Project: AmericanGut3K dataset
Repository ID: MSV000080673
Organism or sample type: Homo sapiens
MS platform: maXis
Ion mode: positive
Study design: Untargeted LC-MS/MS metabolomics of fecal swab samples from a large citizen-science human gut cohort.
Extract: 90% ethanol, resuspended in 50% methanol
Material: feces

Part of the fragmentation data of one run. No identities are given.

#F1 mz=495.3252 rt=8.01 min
87.0462	4
89.0579	13
133.0870	17
155.1006	5
177.1121	8
199.1254	5
264.2703	4
267.2605	4
311.2948	88
312.2979	16
477.3825	4
480.4339	4
493.3530	4
495.3237	100

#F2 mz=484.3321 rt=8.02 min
89.0549	14
109.0987	18
135.1313	11
169.1936	11
172.1685	11
188.1057	11
210.1146	11
230.0764	12
267.2687	23
311.2928	100
312.2964	23
340.2065	12
465.4175	12
482.3847	28

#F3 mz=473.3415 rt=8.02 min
89.0591	15
109.0990	14
117.0924	7
131.0653	7
132.9827	5
133.0836	16
177.1094	13
309.3033	6
311.2967	100
312.2990	17
324.3248	5
470.3446	6
471.3256	24
471.3676	8

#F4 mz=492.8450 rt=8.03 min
89.0595	12
124.0816	7
133.0850	6
177.1164	8
193.1050	8
221.1348	6
249.2599	7
285.7025	7
297.2792	17
311.2449	8
311.2937	100
312.3000	29
377.2128	8
491.3327	7

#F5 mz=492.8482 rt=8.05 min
89.0605	28
123.1161	9
124.0824	24
177.1180	9
231.1966	16
257.1953	11
276.1524	9
311.2962	100
312.3031	28
344.3452	13
375.2057	10
429.3627	11
455.3119	10
475.3961	18

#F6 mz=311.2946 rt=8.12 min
81.0714	3
83.0809	2
89.0756	2
97.1013	2
149.0615	1
154.9478	2
167.1475	2
189.8377	2
233.1424	2
268.3200	1
274.1059	2
286.9696	1
309.1381	2
311.2962	100

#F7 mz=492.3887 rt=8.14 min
87.0423	2
118.0658	2
133.0858	2
134.0914	2
163.1029	2
191.0686	5
209.0985	3
239.2385	2
308.2669	2
311.2943	100
312.2984	33
313.2949	2
475.3591	3

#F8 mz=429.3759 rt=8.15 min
81.0677	6
137.0956	6
145.1054	3
165.0904	100
166.0511	4
166.0944	18
197.0116	4
205.1245	10
215.1374	3
247.1792	3
311.2945	63
312.3039	9
386.3553	4
427.3131	6

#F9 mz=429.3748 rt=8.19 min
137.0979	10
165.0919	100
166.0926	12
167.1836	4
219.2067	4
292.8105	4
311.2950	23
312.2982	10
410.3335	4
410.3735	6
427.3030	15
427.3497	5
427.7383	5
429.3704	9

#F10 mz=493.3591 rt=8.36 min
85.1016	48
89.0589	76
98.9843	85
155.0116	52
192.1814	58
262.2653	46
283.2654	49
299.1736	46
313.2769	52
394.8008	52
433.3332	100
434.3577	52
479.4243	52
491.3638	87

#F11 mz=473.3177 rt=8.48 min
83.0826	13
147.1152	19
171.1091	17
173.0362	15
194.9901	14
249.0693	19
305.1257	35
361.1917	100
362.1955	23
415.2220	11
417.2543	25
418.2601	15
471.3318	96
473.3248	62

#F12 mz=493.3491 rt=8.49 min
89.0559	6
98.9842	12
118.0995	8
173.0187	6
175.1272	7
185.1348	7
189.1132	7
249.0720	6
432.3536	6
433.3286	18
437.2209	9
475.2528	8
491.4979	6
493.3501	100

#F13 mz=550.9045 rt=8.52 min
81.0296	35
102.0783	24
117.0907	77
145.0976	42
149.0950	26
214.1601	61
222.1386	23
272.1958	31
279.2199	26
311.2930	100
333.1875	33
339.3198	45
377.2275	26
535.4274	23

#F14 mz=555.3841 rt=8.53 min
87.0423	8
176.1540	8
202.1444	8
221.1639	10
285.2078	7
299.0600	7
309.6663	8
338.2426	9
532.9169	6
535.4580	15
552.3892	32
552.8799	15
553.3785	89
555.3869	100

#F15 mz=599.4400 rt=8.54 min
95.0892	47
123.1177	68
124.0807	60
133.0865	86
165.0884	71
175.1317	63
203.1268	50
208.9270	50
280.2402	52
395.7702	48
579.4888	100
596.4319	57
596.5034	80
597.4253	96

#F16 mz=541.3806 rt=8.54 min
86.0448	26
86.0595	99
87.0426	47
115.1125	50
117.0890	70
165.0903	100
173.1548	89
175.1368	36
209.1623	26
231.1954	50
283.2793	56
284.2189	27
485.3462	35
539.4254	31

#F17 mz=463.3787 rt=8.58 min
97.1026	10
107.0523	9
117.9856	12
127.0737	14
139.0787	24
189.1622	10
219.1236	10
277.2190	9
311.2935	15
319.2990	11
381.3586	9
445.3694	38
446.3776	10
463.3817	100

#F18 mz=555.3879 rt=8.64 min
85.1021	3
86.0590	3
117.0508	3
117.0905	3
133.0876	4
163.1350	3
173.1319	3
333.1888	3
524.8195	3
535.4604	5
536.4594	5
552.4890	3
553.3837	3
555.3876	100

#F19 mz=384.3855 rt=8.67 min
96.0746	4
135.1174	5
136.1176	4
137.1383	5
177.1673	4
217.1885	7
223.1850	7
255.1233	6
287.2122	6
310.3177	4
336.3273	4
338.3474	13
382.4368	4
384.3823	100

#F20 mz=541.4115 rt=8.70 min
123.1138	6
133.0918	4
165.0937	11
166.0950	4
186.1279	4
229.2164	3
283.2810	4
313.3006	4
371.2262	4
429.3727	4
538.3802	12
538.8780	24
539.3691	7
541.4098	100

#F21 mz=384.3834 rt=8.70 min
85.0990	9
87.0463	9
95.0841	8
97.0997	8
109.0295	9
241.1589	10
268.2743	12
338.3451	16
366.3925	10
367.3618	10
381.3222	8
382.2858	9
382.3232	28
384.3805	100

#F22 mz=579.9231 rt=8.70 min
115.1115	90
117.0899	52
125.0978	32
173.1549	81
175.1322	68
214.1573	52
243.1790	62
308.2276	32
311.2925	100
473.3661	30
559.4747	39
571.4155	50
572.4134	28
579.9257	77

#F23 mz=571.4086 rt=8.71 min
81.0305	12
86.0606	10
115.1121	25
116.1139	9
117.0895	18
173.1525	26
174.1572	10
175.1324	15
185.1355	17
214.1554	22
231.1935	10
233.1761	9
569.4020	100
571.4152	19

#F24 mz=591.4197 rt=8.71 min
85.0998	13
87.0426	31
99.1072	15
131.0698	15
165.1289	13
233.1733	20
310.3109	54
311.2890	13
327.3398	22
339.3273	29
352.2519	12
589.3686	20
589.9023	15
591.4193	100

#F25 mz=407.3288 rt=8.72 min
84.0869	11
89.0519	8
98.9825	100
116.9925	12
121.1024	8
139.1695	9
189.1668	8
203.1848	9
301.2839	8
315.9395	8
346.3166	10
357.3532	10
405.1879	21
405.3201	37

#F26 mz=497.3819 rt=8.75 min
83.0837	4
87.0434	3
98.9840	5
117.0868	3
125.8437	3
155.0172	6
177.1099	3
243.1551	3
258.1276	3
312.3035	3
351.2530	3
494.5704	11
495.3098	3
497.3821	100

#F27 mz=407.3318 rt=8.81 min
98.9834	100
99.1175	6
106.0695	5
116.9961	9
129.0693	5
141.0558	6
149.1315	7
185.1020	5
217.1618	7
259.2394	5
405.1879	8
405.3203	27
405.3675	5
407.3336	50

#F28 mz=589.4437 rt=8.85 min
86.0588	34
115.0770	22
115.1120	33
117.0919	100
118.0937	11
144.1030	23
161.1338	11
173.1527	28
175.1317	67
233.1695	24
291.2207	22
310.3122	35
586.4273	10
587.4226	11

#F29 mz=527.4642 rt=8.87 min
109.1025	10
112.0254	11
117.0926	19
175.1331	58
191.1813	21
209.1886	55
227.2014	100
228.2019	16
233.1747	35
264.2746	15
283.2660	37
524.4675	15
524.6011	13
525.3723	28

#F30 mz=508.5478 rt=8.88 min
99.1192	1
101.0930	1
115.0750	1
175.1479	1
264.2677	1
282.2802	2
284.2944	6
285.3011	3
339.3312	2
340.3277	2
389.2791	1
449.3256	1
506.4656	1
508.5454	100

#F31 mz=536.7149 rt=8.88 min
81.0338	15
106.0856	14
108.0500	9
117.0902	44
175.1328	27
186.1185	11
233.1749	25
234.1893	10
281.2921	19
282.2800	100
283.2800	15
300.3096	10
311.2889	10
534.3578	11

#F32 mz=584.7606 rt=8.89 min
86.0593	51
117.0903	36
165.0918	76
209.1600	11
233.1729	27
252.2714	13
264.2694	100
265.2718	14
282.2812	47
496.4021	11
564.5316	30
565.5320	22
582.3749	16
582.8792	10

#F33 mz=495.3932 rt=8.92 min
87.0416	3
98.9838	100
111.0788	3
116.9948	10
117.0941	3
203.1253	3
223.1087	3
267.1293	4
267.1696	21
268.1770	4
282.7978	3
435.3608	26
436.3686	5
493.3639	3

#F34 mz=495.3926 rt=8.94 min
98.9839	100
116.9934	8
267.1729	20
435.3613	22
436.3708	7
457.3433	5
493.3955	3

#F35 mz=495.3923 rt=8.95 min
80.9746	2
98.9836	100
116.9942	8
267.1731	17
365.1695	2
435.3071	3
435.3591	26
436.3606	8
457.3097	4
457.3424	7

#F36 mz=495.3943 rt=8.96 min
98.9837	100
116.9942	7
267.1726	19
435.3587	21
436.3584	6
457.3395	3

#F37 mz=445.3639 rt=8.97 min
97.0997	27
135.0824	14
138.0656	13
151.0737	31
163.0750	19
165.0875	20
204.1843	13
319.2338	23
333.2840	15
359.3291	13
417.3762	19
443.2923	20
443.3365	26
445.3681	100

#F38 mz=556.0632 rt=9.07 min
81.0307	39
87.0427	34
99.0793	22
117.0902	100
118.0935	17
124.0858	81
130.0872	18
165.0926	18
175.1329	87
186.1272	28
233.1728	24
291.2181	21
553.3983	55
554.4316	44

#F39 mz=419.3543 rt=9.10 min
81.0682	5
81.9196	6
98.9824	13
99.0447	5
113.1307	6
116.9956	6
131.0570	6
141.0522	4
153.0544	100
154.0550	6
177.1641	7
287.1326	5
299.2125	5
417.3653	8

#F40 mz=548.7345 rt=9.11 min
87.0431	12
108.0827	11
115.0752	29
117.0922	100
135.1061	22
137.1007	11
157.1264	11
175.1339	53
204.1541	13
233.1778	30
273.2231	10
489.3921	28
545.3911	12
545.8888	11

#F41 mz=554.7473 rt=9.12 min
81.0304	31
87.0414	22
99.0822	13
117.0924	100
123.1153	15
124.0859	38
146.1176	15
175.1300	59
186.1254	42
204.1564	19
215.1455	15
233.1769	52
244.1729	17
291.2224	22

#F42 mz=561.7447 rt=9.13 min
98.9837	11
117.0899	30
124.0859	55
165.0903	24
186.1246	11
233.1755	16
279.2314	15
281.2991	15
282.2804	57
299.3069	13
309.3241	12
310.3100	100
327.3347	20
559.3799	38

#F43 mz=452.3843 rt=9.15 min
85.1020	10
87.0996	6
98.9834	100
111.1165	8
116.9929	27
119.0057	6
171.1391	8
174.1133	10
267.1393	6
267.1707	34
435.3354	11
435.3651	25
436.3571	16
452.3833	9

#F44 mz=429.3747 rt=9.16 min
83.0865	12
98.9834	23
135.0802	12
149.0982	8
163.1087	8
165.0893	42
166.0945	10
177.0919	14
191.1087	26
219.1371	10
257.2409	9
427.3051	81
427.3592	37
429.3746	100

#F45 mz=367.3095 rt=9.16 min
82.9435	9
135.0805	8
149.0440	9
172.0944	16
179.1082	8
186.1147	17
187.1251	47
203.1368	8
211.1492	7
233.2124	9
234.0638	10
245.1419	9
305.1819	8
367.3105	100

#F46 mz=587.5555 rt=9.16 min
81.0318	13
101.0575	9
117.0922	12
123.1184	12
154.1253	18
174.1641	9
229.9387	9
334.2390	25
487.8451	9
531.2281	12
585.3926	16
585.4659	51
586.0522	18
587.5498	100

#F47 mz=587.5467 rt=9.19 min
98.9843	17
103.0738	11
120.9335	8
145.1245	8
152.0609	8
171.1075	8
247.2094	8
275.2651	8
301.2203	9
319.1238	8
352.2525	15
558.0267	17
585.4675	45
587.5511	100

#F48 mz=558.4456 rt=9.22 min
98.9799	5
124.0863	100
125.0903	12
135.1203	6
165.0906	15
183.1004	4
219.2096	7
233.1768	5
255.2348	7
256.2369	7
265.2507	5
429.2795	4
505.3344	4
556.3726	7

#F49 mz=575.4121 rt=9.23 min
81.0296	27
99.0822	27
115.0753	19
117.0904	100
175.1324	73
176.1359	15
186.1213	23
215.1461	15
233.1735	48
234.1803	13
277.2142	20
291.2092	15
295.2306	23
573.3472	14

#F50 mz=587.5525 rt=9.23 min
117.0924	10
121.0945	6
154.1248	19
181.0839	6
186.1230	17
193.1385	6
233.1736	12
247.8315	12
264.2074	8
267.1944	6
566.5511	7
585.2770	7
585.4006	7
587.5484	100

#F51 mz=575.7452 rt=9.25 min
81.0314	30
117.0910	100
118.0913	21
175.1317	73
186.1280	48
215.1412	39
233.1702	28
244.1676	26
262.2022	18
277.2210	22
291.2278	19
331.7245	19
371.2365	21
573.3605	28

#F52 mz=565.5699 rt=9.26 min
117.0905	4
132.1010	3
175.1343	5
233.1732	5
281.2948	15
282.2805	78
283.2811	19
299.3065	14
300.3079	6
309.3280	16
310.3113	91
311.3131	16
327.3369	18
565.5663	100

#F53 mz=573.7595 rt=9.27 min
87.0422	23
100.0824	19
101.0922	25
117.0891	95
137.1075	28
157.1230	27
175.1351	100
186.1245	90
204.1547	41
215.1476	23
233.1699	44
244.1648	43
291.2206	24
331.2105	19

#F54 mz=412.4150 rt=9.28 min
95.0870	6
133.0889	3
137.1306	4
151.1514	3
159.1134	3
168.0775	4
187.1539	6
191.1117	4
228.2010	3
395.3979	6
396.3742	3
409.3549	4
410.3786	14
412.4176	100

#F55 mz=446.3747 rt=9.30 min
139.0740	11
151.0762	9
165.0912	29
175.0763	13
176.0827	16
189.0914	15
190.1013	9
203.1077	39
204.1139	25
205.1214	10
217.1217	22
428.3652	100
429.3620	24
446.3754	59

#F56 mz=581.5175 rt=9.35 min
81.0284	30
85.0980	21
97.1024	23
111.1166	34
117.0898	100
179.1433	21
186.1278	43
263.2350	40
264.2410	26
273.1866	32
281.2485	25
367.3574	39
562.5254	28
579.2391	22

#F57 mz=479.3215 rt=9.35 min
98.9838	100
100.9869	2
116.9949	3
169.1927	2
267.1716	15
435.3602	16
436.3605	6
479.3245	15

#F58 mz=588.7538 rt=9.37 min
98.9868	45
110.0700	49
117.0920	94
147.1109	43
154.1241	100
175.1356	83
186.1266	93
233.1663	70
247.8292	54
331.2141	65
429.2854	61
495.3297	51
505.4114	49
549.4808	54

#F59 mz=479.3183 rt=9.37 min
98.9835	100
100.9866	3
116.9951	11
267.1702	17
435.3620	17
436.3616	5

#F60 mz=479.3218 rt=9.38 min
98.9838	100
116.9936	7
267.1739	15
268.1763	4
435.3609	11
436.3649	6
479.3269	14
